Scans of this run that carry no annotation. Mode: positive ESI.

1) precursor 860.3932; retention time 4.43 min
STRONG (above 25% of base peak): [237.076, 385.089, 429.121, 843.378, 860.389]
WEAK (below 25%): [89.058, 129.069, 133.086, 149.101, 309.188, 326.810, 359.078, 432.692, 538.097, 692.397, 759.487, 776.484, 801.446, 856.447, 856.486, 857.517, 858.463]

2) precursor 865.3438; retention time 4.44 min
STRONG (above 25% of base peak): [865.348]
WEAK (below 25%): [133.086, 169.086, 213.148, 237.081, 264.154, 325.210, 359.087, 360.083, 414.008, 417.210, 442.211, 444.276, 455.285, 482.072, 719.250, 798.059, 858.149, 861.394, 862.396, 862.581, 863.372]

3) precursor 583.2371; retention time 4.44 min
STRONG (above 25% of base peak): [523.214, 583.240]
WEAK (below 25%): [87.045, 89.059, 133.088, 144.080, 145.028, 177.111, 191.027, 199.127, 210.108, 212.918, 231.138, 243.151, 298.165, 303.182, 324.672, 343.147, 454.196, 463.168, 524.214, 549.234]

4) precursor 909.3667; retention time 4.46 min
STRONG (above 25% of base peak): [123.080, 144.083, 159.080, 191.066, 262.154, 273.152, 295.172, 333.163, 339.177, 339.255, 347.692, 357.191, 385.083, 393.171, 464.177, 489.243, 627.269, 706.535, 847.318, 867.001, 905.424, 907.466]

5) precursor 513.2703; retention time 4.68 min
STRONG (above 25% of base peak): [513.268]
WEAK (below 25%): [133.084, 173.108, 178.125, 193.085, 201.169, 204.058, 225.175, 227.169, 241.181, 294.109, 333.172, 337.147, 371.266, 387.396, 411.197, 435.179, 475.032, 489.205, 511.227, 511.272, 511.313]

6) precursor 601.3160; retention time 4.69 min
STRONG (above 25% of base peak): [601.319]
WEAK (below 25%): [126.054, 141.071, 144.068, 145.105, 148.092, 163.147, 185.132, 229.160, 239.115, 254.143, 268.179, 289.156, 348.181, 442.216, 480.220, 493.219, 541.059, 557.367, 598.359, 599.273, 599.358]

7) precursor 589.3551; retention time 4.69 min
STRONG (above 25% of base peak): [180.100, 299.140, 303.173, 587.290, 589.361]
WEAK (below 25%): [133.084, 136.123, 162.091, 169.160, 174.100, 180.079, 225.186, 227.124, 271.160, 285.141, 287.172, 300.137, 301.159, 343.167, 446.254, 468.261, 551.386]

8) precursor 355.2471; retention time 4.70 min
STRONG (above 25% of base peak): [355.247]
WEAK (below 25%): [75.044, 95.087, 103.036, 116.062, 119.084, 125.083, 131.072, 143.053, 152.067, 185.040, 194.113, 197.047, 199.038, 223.214, 237.165, 257.199, 259.177, 285.016, 295.104, 319.768, 353.222]

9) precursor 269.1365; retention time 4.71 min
STRONG (above 25% of base peak): [269.140]
WEAK (below 25%): [85.025, 136.048, 137.131, 151.110, 154.171, 171.133, 189.163, 198.139, 207.175]

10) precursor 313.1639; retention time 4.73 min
STRONG (above 25% of base peak): [98.975, 121.033, 122.928, 123.117, 123.931, 124.076, 127.113, 133.102, 143.081, 177.127, 219.089, 252.153, 269.133, 271.150, 294.082, 311.180]

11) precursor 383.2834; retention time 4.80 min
STRONG (above 25% of base peak): [171.138]
WEAK (below 25%): [172.142, 365.253]

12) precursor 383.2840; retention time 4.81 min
STRONG (above 25% of base peak): [171.138]
WEAK (below 25%): [172.142, 365.253]

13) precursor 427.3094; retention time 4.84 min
STRONG (above 25% of base peak): [171.138]
WEAK (below 25%): [172.142, 409.279]

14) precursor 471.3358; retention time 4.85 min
STRONG (above 25% of base peak): [171.138]
WEAK (below 25%): [172.141, 453.306, 454.309]

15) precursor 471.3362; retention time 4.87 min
STRONG (above 25% of base peak): [171.138]
WEAK (below 25%): [172.142, 453.305, 454.311, 471.336]

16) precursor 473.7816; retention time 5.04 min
STRONG (above 25% of base peak): [87.042, 95.045, 127.109, 133.092, 145.099, 171.135, 172.140, 173.133, 174.132, 369.146, 405.161, 406.167, 407.123, 423.179, 471.285]
WEAK (below 25%): [81.071, 194.136, 225.003, 228.125, 385.095, 428.190, 430.135]

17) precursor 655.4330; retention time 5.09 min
STRONG (above 25% of base peak): [325.253, 371.258, 389.268]
WEAK (below 25%): [98.984, 145.098, 147.115, 185.132, 199.116, 199.148, 267.174, 307.246, 326.257, 343.131, 353.247, 357.152, 372.261, 390.275, 475.227, 653.280, 655.434]

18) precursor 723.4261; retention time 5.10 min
STRONG (above 25% of base peak): [411.250, 412.255]
WEAK (below 25%): [159.109, 209.225, 221.151, 223.032, 250.070, 289.164, 293.825, 309.278, 373.266, 405.166, 411.200, 413.277, 514.276, 554.320, 561.297, 600.329, 685.378, 703.318, 720.422, 721.441]

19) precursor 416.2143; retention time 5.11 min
STRONG (above 25% of base peak): [119.085]
WEAK (below 25%): [91.053, 120.091, 135.079, 281.143]

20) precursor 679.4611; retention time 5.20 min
STRONG (above 25% of base peak): [679.462]
WEAK (below 25%): [80.056, 95.050, 171.119, 182.794, 199.145, 267.203, 281.176, 323.269, 325.706, 335.161, 358.144, 359.189, 369.162, 386.830, 396.754, 480.800, 532.683, 559.282, 560.276, 676.392, 677.416]

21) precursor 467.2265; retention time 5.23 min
STRONG (above 25% of base peak): [467.226]
WEAK (below 25%): [81.072, 109.100, 144.089, 145.102, 155.108, 161.132, 185.152, 187.145, 191.100, 198.154, 218.040, 237.106, 245.191, 287.157, 347.181, 405.167, 407.311, 416.403, 429.301, 442.186, 446.369]

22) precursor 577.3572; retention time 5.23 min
STRONG (above 25% of base peak): [577.356]
WEAK (below 25%): [81.067, 89.063, 119.086, 121.102, 124.079, 133.086, 149.134, 168.109, 172.084, 175.101, 185.142, 245.105, 330.207, 379.193, 441.254, 521.279, 559.281, 564.386, 574.277, 574.816, 575.310]

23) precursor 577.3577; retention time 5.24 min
STRONG (above 25% of base peak): [577.360]
WEAK (below 25%): [152.955, 175.150, 179.109, 183.118, 203.185, 217.158, 241.144, 275.197, 296.188, 305.143, 317.184, 329.162, 334.202, 335.223, 352.673, 357.152, 364.200, 483.227, 567.704, 574.353, 575.337]

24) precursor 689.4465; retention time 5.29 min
STRONG (above 25% of base peak): [357.148, 687.426, 689.443]
WEAK (below 25%): [171.132, 177.110, 210.119, 270.723, 295.175, 299.219, 323.254, 340.283, 358.155, 373.259, 373.725, 391.196, 392.162, 454.324, 523.309, 590.324, 643.853, 685.660, 687.792]

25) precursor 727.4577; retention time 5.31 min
STRONG (above 25% of base peak): [415.284]
WEAK (below 25%): [131.070, 133.086, 171.138, 323.258, 357.286, 416.287, 433.293, 434.294, 665.312, 724.337, 724.414, 725.331]

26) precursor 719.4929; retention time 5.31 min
STRONG (above 25% of base peak): [357.279]
WEAK (below 25%): [135.118, 171.135, 339.269, 358.284, 375.290]

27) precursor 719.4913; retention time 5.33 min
STRONG (above 25% of base peak): [357.279, 358.283]
WEAK (below 25%): [171.140, 175.145, 193.121, 215.181, 221.153, 337.251, 355.262, 356.267, 359.286, 373.269, 375.293, 410.322]

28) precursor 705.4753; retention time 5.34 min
STRONG (above 25% of base peak): [355.263, 357.280, 373.274]
WEAK (below 25%): [147.120, 199.139, 213.163, 215.178, 221.157, 225.163, 275.209, 285.189, 301.217, 319.245, 337.249, 339.263, 345.206, 356.270, 358.284, 374.277, 375.300, 645.306, 703.422]

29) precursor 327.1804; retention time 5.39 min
STRONG (above 25% of base peak): [327.178]
WEAK (below 25%): [104.062, 105.070, 105.978, 113.027, 119.088, 121.099, 149.133, 155.082, 171.006, 197.123, 227.075, 295.126, 307.249, 325.167]

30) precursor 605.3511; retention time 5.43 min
STRONG (above 25% of base peak): [605.355]
WEAK (below 25%): [153.106, 179.056, 204.112, 218.084, 265.172, 350.200, 410.323, 419.243, 429.338, 431.122, 451.742, 467.275, 471.273, 481.247, 540.983, 545.338, 558.607, 575.314, 586.667, 602.340, 602.412]

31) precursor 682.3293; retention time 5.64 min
STRONG (above 25% of base peak): [89.060, 177.111, 227.203, 327.240, 561.269, 621.303, 679.423, 680.333, 680.424]
WEAK (below 25%): [87.042, 144.079, 193.126, 221.138, 263.172, 276.158, 357.148, 359.235, 381.210, 397.237, 640.352, 654.375, 679.334]

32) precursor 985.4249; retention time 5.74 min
STRONG (above 25% of base peak): [985.423]
WEAK (below 25%): [175.118, 187.108, 247.141, 275.183, 283.279, 303.209, 332.315, 337.252, 371.170, 394.912, 425.338, 534.333, 650.348, 661.267, 924.442, 925.388, 926.338, 926.405, 981.453, 982.453, 983.453]

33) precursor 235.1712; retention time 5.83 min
STRONG (above 25% of base peak): [235.169]
WEAK (below 25%): [163.071, 179.109, 188.099, 191.974, 211.923]

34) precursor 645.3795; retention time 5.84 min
STRONG (above 25% of base peak): [645.382]
WEAK (below 25%): [89.059, 133.084, 145.102, 169.008, 177.112, 178.121, 219.113, 221.131, 228.193, 231.034, 243.210, 273.240, 345.234, 401.242, 463.301, 465.291, 475.253, 640.390, 642.321, 642.418, 643.307]

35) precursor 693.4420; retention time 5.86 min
STRONG (above 25% of base peak): [693.440]
WEAK (below 25%): [89.058, 124.080, 133.088, 169.102, 188.108, 199.151, 214.191, 255.212, 397.233, 433.294, 457.256, 513.280, 517.277, 575.321, 635.344, 636.337, 637.316, 644.920, 689.468, 690.454, 691.460]

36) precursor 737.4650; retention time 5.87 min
STRONG (above 25% of base peak): [737.465]
WEAK (below 25%): [102.071, 117.091, 145.094, 167.110, 214.077, 215.189, 285.212, 292.806, 298.221, 308.137, 314.216, 336.742, 551.291, 551.333, 659.367, 733.467, 734.144, 734.267, 734.471, 735.483, 735.745]

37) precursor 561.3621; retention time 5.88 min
STRONG (above 25% of base peak): [561.361]
WEAK (below 25%): [119.088, 121.098, 135.097, 161.137, 166.091, 205.166, 213.183, 214.188, 215.195, 265.170, 265.226, 363.187, 375.191, 447.682, 459.212, 512.305, 512.824, 558.321, 558.367, 559.310, 559.376]

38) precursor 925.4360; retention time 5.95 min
STRONG (above 25% of base peak): [925.445]
WEAK (below 25%): [131.088, 135.082, 221.133, 264.179, 305.222, 505.299, 506.301, 625.335, 685.345, 748.450, 805.382, 806.364, 808.397, 825.564, 865.413, 867.399, 867.434, 868.395, 922.010, 922.097, 923.567]

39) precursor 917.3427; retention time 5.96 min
STRONG (above 25% of base peak): [577.134, 578.135]
WEAK (below 25%): [149.021, 193.052, 579.140]

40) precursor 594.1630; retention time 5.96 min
STRONG (above 25% of base peak): [301.155, 577.135]
WEAK (below 25%): [89.058, 133.085, 144.074, 149.020, 180.102, 193.051, 199.168, 227.205, 233.824, 274.161, 297.241, 302.159, 303.128, 303.165, 466.233, 578.137, 579.141, 591.318, 591.367, 592.384]

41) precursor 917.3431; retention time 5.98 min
STRONG (above 25% of base peak): [577.133, 578.136]
WEAK (below 25%): [133.067, 133.090, 149.023, 155.086, 175.148, 185.139, 193.053, 219.057, 337.237, 359.238, 377.239, 533.132, 577.077, 579.147, 580.137, 857.526, 858.411, 915.489]

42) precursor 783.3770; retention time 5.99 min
STRONG (above 25% of base peak): [723.355, 781.398, 783.381]
WEAK (below 25%): [133.089, 177.118, 229.143, 282.223, 421.254, 481.301, 601.330, 602.336, 603.317, 661.346, 662.363, 663.352, 664.335, 721.371, 722.377, 724.325, 779.403, 779.464, 779.504]

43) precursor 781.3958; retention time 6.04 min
STRONG (above 25% of base peak): [89.059, 721.375, 781.397]
WEAK (below 25%): [124.080, 133.082, 146.096, 177.110, 185.133, 291.233, 385.180, 481.295, 483.271, 543.296, 544.307, 601.333, 661.360, 662.354, 722.376, 723.367, 777.494, 778.503, 779.435]

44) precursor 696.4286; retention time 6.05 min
STRONG (above 25% of base peak): [89.059, 133.085, 177.112, 243.153, 517.276, 577.300, 637.326, 638.330, 694.774, 696.435]
WEAK (below 25%): [121.064, 188.102, 247.207, 255.220, 276.157, 363.177, 451.236, 457.256, 515.286, 518.278, 633.328, 693.454]

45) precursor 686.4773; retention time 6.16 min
STRONG (above 25% of base peak): [227.201]
WEAK (below 25%): [89.060, 133.086, 177.112, 228.204]

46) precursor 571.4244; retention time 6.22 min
STRONG (above 25% of base peak): [227.201]
WEAK (below 25%): [228.204, 553.395, 571.424]

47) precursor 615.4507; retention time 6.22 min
STRONG (above 25% of base peak): [227.201]
WEAK (below 25%): [89.060, 133.086, 228.205, 597.422, 615.452]

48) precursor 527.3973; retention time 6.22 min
STRONG (above 25% of base peak): [227.201]
WEAK (below 25%): [228.204, 509.370, 510.371, 527.399]

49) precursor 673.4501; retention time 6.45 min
STRONG (above 25% of base peak): [673.451]
WEAK (below 25%): [87.041, 89.059, 121.057, 133.085, 155.102, 177.108, 212.130, 218.116, 241.197, 265.170, 267.275, 291.235, 325.273, 375.208, 449.493, 669.862, 670.437, 670.475, 670.907, 671.429, 671.490]

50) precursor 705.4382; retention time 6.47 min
STRONG (above 25% of base peak): [705.443]
WEAK (below 25%): [87.045, 131.084, 133.087, 143.106, 144.109, 227.205, 283.243, 343.263, 389.308, 403.284, 463.299, 583.351, 643.367, 649.447, 673.444, 694.444, 701.919, 701.954, 702.499, 703.390, 703.423]

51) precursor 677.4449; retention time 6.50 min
STRONG (above 25% of base peak): [677.445]
WEAK (below 25%): [87.045, 131.069, 145.100, 199.131, 227.198, 242.224, 263.151, 267.179, 285.156, 297.170, 318.214, 439.284, 525.289, 557.330, 619.347, 673.455, 674.452, 674.494, 675.416, 675.467, 675.913]

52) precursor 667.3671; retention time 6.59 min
STRONG (above 25% of base peak): [227.201, 607.349, 665.394, 667.367]
WEAK (below 25%): [89.060, 121.067, 133.085, 199.169, 205.106, 228.200, 325.276, 326.275, 487.298, 488.315, 545.341, 547.318, 548.333, 605.365, 608.354, 609.347, 664.392, 664.443]

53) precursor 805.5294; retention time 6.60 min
STRONG (above 25% of base peak): [805.526]
WEAK (below 25%): [89.059, 133.086, 173.136, 175.147, 183.124, 308.261, 309.260, 367.302, 369.277, 509.322, 511.307, 569.349, 629.397, 691.369, 729.402, 749.406, 750.407, 751.383, 801.578, 802.577, 803.516]

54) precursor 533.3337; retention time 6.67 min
STRONG (above 25% of base peak): [227.201, 255.232, 531.382, 533.333]
WEAK (below 25%): [89.061, 133.085, 177.112, 256.235, 307.264, 530.309]

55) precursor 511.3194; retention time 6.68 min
STRONG (above 25% of base peak): [227.201, 255.232, 511.319]
WEAK (below 25%): [89.060, 133.087, 144.080, 177.114, 228.204, 256.235, 257.241, 465.344, 500.324]

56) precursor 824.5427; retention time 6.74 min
STRONG (above 25% of base peak): [824.543]
WEAK (below 25%): [255.232, 256.234, 595.331, 820.589]

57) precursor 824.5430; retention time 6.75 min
STRONG (above 25% of base peak): [824.543]
WEAK (below 25%): [255.232, 256.235, 595.331, 820.593]

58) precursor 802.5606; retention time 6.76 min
STRONG (above 25% of base peak): [255.232]
WEAK (below 25%): [89.060, 133.085, 177.113, 256.236, 802.563]

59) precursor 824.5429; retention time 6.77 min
STRONG (above 25% of base peak): [824.543]
WEAK (below 25%): [255.233, 256.235, 595.332, 820.588]

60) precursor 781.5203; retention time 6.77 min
STRONG (above 25% of base peak): [779.514]
WEAK (below 25%): [781.521]

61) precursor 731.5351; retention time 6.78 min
STRONG (above 25% of base peak): [255.232, 731.535]
WEAK (below 25%): [89.059, 133.086, 256.236, 713.504]

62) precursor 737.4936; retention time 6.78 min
STRONG (above 25% of base peak): [735.487]
WEAK (below 25%): [737.494]

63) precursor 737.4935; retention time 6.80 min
STRONG (above 25% of base peak): [735.487]
WEAK (below 25%): [737.494]

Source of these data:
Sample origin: Homo sapiens
Instrument: maXis impact HD
Extract: 90% ethanol-water
Method: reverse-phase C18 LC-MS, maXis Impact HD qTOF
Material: stool (fecal swab)
Data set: American Gut Phase 1 - Metabolomics
